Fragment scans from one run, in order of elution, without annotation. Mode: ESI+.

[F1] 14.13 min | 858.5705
640.2020	100
822.4890	83
798.2792	69
840.6302	68
799.4880	64
422.0874	53
604.3727	46
773.1263	32
639.3527	30
442.9641	29
814.4614	28
826.4492	27
839.9629	26
673.5669	25
715.4985	25
774.0314	22
745.7908	21
578.7950	20
808.5994	19
800.5926	18
753.7902	18
561.5249	18
349.0078	18
837.2738	17
181.1826	15
827.2415	15
685.2599	15
544.9702	14

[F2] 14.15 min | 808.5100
808.5131	100
370.1734	44
589.3435	36
371.1765	32
152.0066	20
588.3407	14
219.1742	13
241.1561	11
590.3467	9
220.1776	6
242.1596	6
372.1793	5

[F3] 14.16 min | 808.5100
589.3240	100
370.1447	50
588.3297	39
371.1661	38
590.2983	25
241.1157	8
372.1896	5
242.1360	4

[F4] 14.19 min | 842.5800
757.5553	100
768.6992	30
576.8109	24
824.4727	19
640.3006	18
825.6365	17
662.4725	17
749.4617	11
786.4670	9
738.4677	8
700.3373	7
528.8761	7
668.7949	6

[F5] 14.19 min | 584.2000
237.0793	100
239.0759	55
238.0799	32
313.0953	7
311.0977	5

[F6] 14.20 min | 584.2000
535.0304	100
237.0754	19
239.0556	12
238.0656	7
373.0868	5

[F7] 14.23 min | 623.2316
567.2914	100
605.3867	15
313.2639	15
511.2890	13
614.8882	9
604.4913	6
538.0479	6
565.2946	5
606.4761	4
563.3812	4

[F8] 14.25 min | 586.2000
239.0759	100
237.0794	69
238.0798	42
240.0773	23
241.0720	16
313.0952	7

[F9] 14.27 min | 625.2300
387.1315	100
569.4022	76
606.7941	59
551.3466	59
607.5358	51
590.2202	51
331.2025	47
539.8990	33
540.9122	32
253.0512	31
337.1574	30
468.0117	28
285.0192	28
608.7297	26
547.1958	23
478.4431	22
568.3060	22
523.4357	22
525.5689	21
486.7119	21
519.7728	21
275.1238	21
288.0838	17
351.3067	17
302.3060	16
223.0756	16
567.5816	16
172.0992	16

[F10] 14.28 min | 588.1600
539.1077	100
239.0710	14
538.2709	12
241.1217	10
240.0326	8
238.1719	5
537.1417	4
375.1829	4

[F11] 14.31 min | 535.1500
237.0791	100
239.0758	58
313.0953	36
311.0979	31
238.0799	30
163.0606	16
312.0988	15
225.0421	14
221.0840	11
343.0144	8
227.0402	6
223.0813	6
226.0423	5
241.0393	5
165.0572	5
361.0247	5
207.0318	5
357.0646	5
149.0445	4

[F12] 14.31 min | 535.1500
237.0081	100
239.0076	62
238.0494	36
313.0378	21
311.0318	15
312.0598	8

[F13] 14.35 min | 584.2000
237.0789	100
239.0754	54
238.0795	30
313.0946	7
311.0974	5

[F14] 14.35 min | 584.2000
535.1194	100
237.0742	20
239.0812	12
534.3591	11
238.1050	9
373.2025	5

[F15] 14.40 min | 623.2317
567.2957	100
313.2971	89
605.5126	43
563.4825	31
197.2253	22
604.5427	18
606.4379	18
615.1622	18
511.4441	18
593.5338	17
533.6339	15
367.1516	14
239.2587	13
171.0606	13
538.0351	12
577.3998	12
293.2953	11
159.1271	11
337.3763	11
175.2045	10
331.2539	10
145.0333	10
562.5949	10
490.4515	10
564.4274	10
219.2222	10
492.3783	9
566.4922	9

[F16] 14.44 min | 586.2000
537.1218	100
239.0572	21
536.3215	15
237.0838	10
238.0660	6
240.1133	5
373.1045	4
375.1585	4
241.1689	4

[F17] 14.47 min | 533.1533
237.0488	100
311.0763	23
515.4261	12
473.3127	6

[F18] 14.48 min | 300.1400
283.1700	100
282.2041	38
240.0414	30
244.2322	20
226.2012	14
240.9210	13
123.0227	10
253.2711	9
225.1847	8
212.0947	7
164.8753	7
254.1601	7
157.1656	7
187.1313	6
265.2722	6
133.0902	6
190.0828	6
173.9865	5

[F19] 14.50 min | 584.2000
237.0791	100
239.0756	52
238.0795	32
313.0948	6
311.0970	5

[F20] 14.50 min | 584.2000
535.0168	100
237.0168	19
239.0329	13
238.0186	7

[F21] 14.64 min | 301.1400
240.2378	100
273.2168	11
255.2529	9
282.9828	7
245.0998	6
241.0725	5
284.2116	5
213.1809	5
175.0208	4
164.9785	4

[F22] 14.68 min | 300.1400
282.2324	100
283.1115	97
157.9627	19
186.1240	17
254.2346	16
199.0310	13
183.0565	13
244.2854	12
100.1092	12
272.3002	12
181.9272	12
264.8193	10
284.1431	10
165.0012	9
245.9810	9
214.7689	8
224.1385	8
292.2939	7
83.0247	7
170.0073	7
148.0852	7
123.0348	6
125.0982	5
264.1460	5
106.0174	5
181.1782	5
185.0963	5
167.0392	5

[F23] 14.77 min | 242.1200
224.1679	100
182.1027	76
225.1989	35
195.9706	32
200.8992	11
123.0556	11
206.1731	10
199.9066	9
84.0968	9
198.1191	9
111.0678	8
170.1293	7
186.1761	6
156.1251	6
185.1373	6
108.1012	5
80.9961	5

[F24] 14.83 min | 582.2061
533.0715	100
236.9949	40
311.0538	17
532.4253	12
371.0399	9

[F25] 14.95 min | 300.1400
283.2818	100
282.2752	30
128.0757	26
272.2631	24
215.0910	15
240.0667	13
125.0010	10
242.0847	10
259.0103	10
198.0251	9
197.0610	9
156.0555	8
265.2086	8
225.0320	7
211.2593	7
241.0925	5
133.0013	5
195.0200	5
257.2696	5
113.8679	4
268.1346	4

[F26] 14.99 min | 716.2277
355.0697	100
237.0792	66
341.0172	50
359.0281	33
281.0510	26
285.0095	24
299.0614	18
429.0884	18
266.9988	15
223.0636	14
149.0446	11
225.0426	9
221.0843	5
371.1014	5
147.0658	4

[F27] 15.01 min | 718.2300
357.0670	100
355.0694	88
237.0789	82
343.0153	43
356.0700	42
341.0171	38
239.0760	30
281.0507	29
285.0094	28
359.0283	28
238.0795	27
361.0253	26
342.0191	23
431.0852	19
299.0596	18
225.0440	17
360.0283	16
223.0646	16
283.0472	14
266.9985	14
149.0448	12
287.0081	10
429.0942	10
221.0839	9
286.0098	9
268.9964	8
282.0525	7
301.0595	7

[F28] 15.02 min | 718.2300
669.0151	100
431.0067	83
683.0355	64
428.9935	43
430.0552	40
447.0324	38
373.0281	21
355.0242	16
445.0087	16
668.0002	15
371.0052	15
357.0444	14
446.0828	14
653.0660	13
372.0312	10
521.0255	9
356.0143	8
297.0228	6
281.0658	5
298.9588	5
667.0502	4
223.0160	4

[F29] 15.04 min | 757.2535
739.6384	100
672.1823	41
699.3214	39
698.6172	34
738.6599	23
727.2908	22
701.4938	21
357.1206	20
621.3009	19
422.1486	19
697.5106	18
559.3572	17
514.6718	16
497.3049	16
671.5277	16
495.4078	16
713.2672	16
740.4586	15
173.1379	14
681.5054	14
370.8468	14
695.5787	14
227.0813	13
323.0349	13
603.3365	13
541.2280	12
574.6785	11
470.4543	11

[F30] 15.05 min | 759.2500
184.1918	100
740.7072	97
741.6124	89
699.5295	78
710.1578	56
504.1355	46
744.7313	40
673.7715	39
722.6420	36
708.5104	31
562.1679	30
429.2087	28
311.1457	28
625.4058	28
635.6737	27
674.3976	25
700.6743	25
631.1724	24
696.6663	24
714.7684	24
544.4501	20
443.2155	20
185.0000	19
541.3224	19
659.6676	18
435.4009	17
372.1946	17
569.2364	16

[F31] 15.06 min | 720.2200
671.0101	100
431.0555	59
433.0513	52
685.1843	51
432.0552	30
447.1274	22
449.0432	19
448.0846	18
373.1269	17
357.1542	17
466.3177	15
430.0786	15
465.3996	12
702.6332	12
654.9094	11
669.5084	10
429.1688	9
684.2639	9
374.1551	9
358.1689	8
282.9940	7
523.0329	7
356.1455	6
375.1504	6
372.1067	6
445.0984	6
371.1035	6
446.1973	5

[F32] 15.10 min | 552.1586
440.2059	100
439.2020	36
281.0508	22
384.1428	21
496.2683	19
383.1405	13
299.0609	13
415.0368	9
149.0445	8
237.0791	7

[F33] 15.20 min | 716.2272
355.0696	100
237.0792	60
341.0175	40
359.0289	28
281.0511	24
285.0103	18
299.0612	15
223.0638	14
429.0879	14
149.0446	11
266.9996	10
225.0422	7
221.0844	5
371.1017	4

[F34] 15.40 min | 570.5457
272.2202	100
225.0859	46
254.2224	22
328.2560	18
553.3111	16
496.4012	13
135.0069	10
271.2695	8
149.0746	7
137.0458	6
122.9947	6
152.9841	5
371.1051	4
158.0608	4

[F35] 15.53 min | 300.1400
282.3113	100
283.1383	88
200.1216	25
245.1994	20
254.8393	18
272.2240	17
240.1002	14
247.2801	14
137.1050	13
258.2733	13
237.1927	12
99.1158	9
205.2565	9
264.1259	8
256.2572	8
165.0301	8
167.0640	7
81.0207	7
168.9375	7
184.0266	7
125.0763	5
177.1660	5
243.1620	4

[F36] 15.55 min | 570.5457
272.2452	100
225.1617	43
254.2323	22
496.4989	16
328.2837	14
135.0170	9
123.0902	7
514.5097	7
136.9909	6
271.2498	6
172.1569	5
553.4083	5
149.0799	4
207.1720	4

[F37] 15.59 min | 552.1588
281.0510	100
299.0615	62
415.0366	55
149.0448	27
503.1070	16
341.0175	13
221.0843	10
147.0655	10
359.0286	8
237.0793	7
344.9764	7
163.0604	5
326.9654	5

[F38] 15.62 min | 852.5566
282.9531	100
592.4771	48
570.4806	44
610.4144	10

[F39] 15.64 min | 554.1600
283.0481	100
417.0342	86
281.0510	85
301.0587	60
299.0619	49
149.0448	47
282.0515	39
505.1053	35
300.0618	25
416.0367	16
343.0155	15
147.0655	15
415.0370	14
151.0418	13
361.0256	12
221.0845	11
163.0605	10
237.0795	8
341.0180	8
223.0802	7
346.9736	6
328.9637	6
150.0435	5
167.0544	5
359.0281	5
357.0616	4

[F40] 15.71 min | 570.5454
272.2177	100
225.0870	50
514.1895	25
254.2046	23
328.2099	18
496.4212	16
134.9990	12
271.2661	7
123.0110	7
553.3381	6
136.9825	5
149.0186	5
207.0664	5
513.0862	4
120.9780	4
158.0773	4
163.1253	4

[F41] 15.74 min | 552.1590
281.0510	100
299.0614	62
415.0365	53
149.0447	29
503.1068	18
341.0171	13
221.0842	10
147.0656	10
359.0286	8
237.0796	8
344.9765	7
163.0604	6
326.9660	6

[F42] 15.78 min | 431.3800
165.0000	100
165.9996	79
166.9755	71
413.2572	53
402.2451	32
403.2569	30
412.2728	28
205.0425	22
207.0002	18
206.0068	18
162.9848	14
221.0612	11
164.0471	11
220.0437	10
219.0536	10
191.0263	9
176.9991	8
192.0177	7
149.0536	6
193.0042	6
175.0878	5
304.1596	5
291.1727	5
150.9889	5
176.0079	5
203.1565	5
189.0165	5
318.1554	4

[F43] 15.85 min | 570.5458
272.2558	100
225.1658	48
254.2521	21
496.4634	14
328.2932	13
135.0208	9
149.0846	7
271.3006	6
123.0279	6
137.1054	5
207.2150	5
152.9909	4
151.1288	4

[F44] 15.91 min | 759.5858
741.6500	100
742.4501	62
700.3941	47
701.4746	46
699.5255	42
183.9582	34
619.5958	33
280.9991	31
282.1013	28
504.1976	24
570.5522	24
697.5763	24
574.5419	22
645.3126	19
637.9266	19
618.6359	19
524.3795	18
503.0845	17
729.4329	14
431.0808	14
185.1282	13
502.3237	13
685.2071	13
673.5696	13
671.5960	12
369.1818	12
573.6208	12
343.1757	11

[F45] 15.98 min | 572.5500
273.3064	100
272.2767	92
225.1421	47
226.1855	40
497.5158	23
255.2810	22
254.2682	21
329.3103	16
274.2902	15
328.3416	13
135.0570	12
149.0694	7
123.0640	7
151.0743	7
137.1161	7
515.5968	6
498.6017	6
163.1438	6
136.0423	6
121.0884	5
150.0363	5
207.2411	5
172.1504	5
153.0720	4
330.3766	4
125.0476	4
124.0736	4

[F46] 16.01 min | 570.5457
272.3008	100
225.1669	46
254.3170	19
328.3475	16
496.4764	15
135.0646	11
271.2965	6
123.0172	6
149.0014	5
163.1364	5
121.0413	5
151.0899	5
137.1096	4
553.4948	4

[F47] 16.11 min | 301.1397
240.2357	100
241.0033	15
283.2299	14
170.9704	8
266.3104	5
255.2321	4

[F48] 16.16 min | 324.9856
307.2135	100
265.1953	49
288.9728	36
109.1232	19
293.2772	18
264.3018	17
197.0540	14
123.0456	13
268.1427	13
282.3347	10
251.0706	10
263.2320	9
238.0070	8
308.2648	8
227.2269	8
135.0350	8
237.1293	8
221.0382	7
149.1189	7
283.0760	7
267.1571	7
243.1559	7
112.0850	7
205.1733	6
291.1719	5
249.2019	5
174.9355	5
297.2539	4

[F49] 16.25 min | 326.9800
326.9842	100
310.9622	1
311.9586	1

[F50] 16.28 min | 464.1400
343.0150	100
361.0251	66
431.0863	39
341.0105	20
342.0181	14
360.0259	13
149.0447	11
322.0653	7
381.0690	7
323.3376	7
171.7881	7
220.9496	6
258.7155	6
156.8812	6
124.8943	6
118.1198	5

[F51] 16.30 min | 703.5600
184.0643	100
185.0365	30
186.0560	14
685.5834	13

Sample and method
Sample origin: Homo sapiens
Instrument: LTQ Velos ETD
Material: blood plasma
Clinical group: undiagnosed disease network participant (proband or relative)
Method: LC-MS/MS lipidomics, positive mode
Title: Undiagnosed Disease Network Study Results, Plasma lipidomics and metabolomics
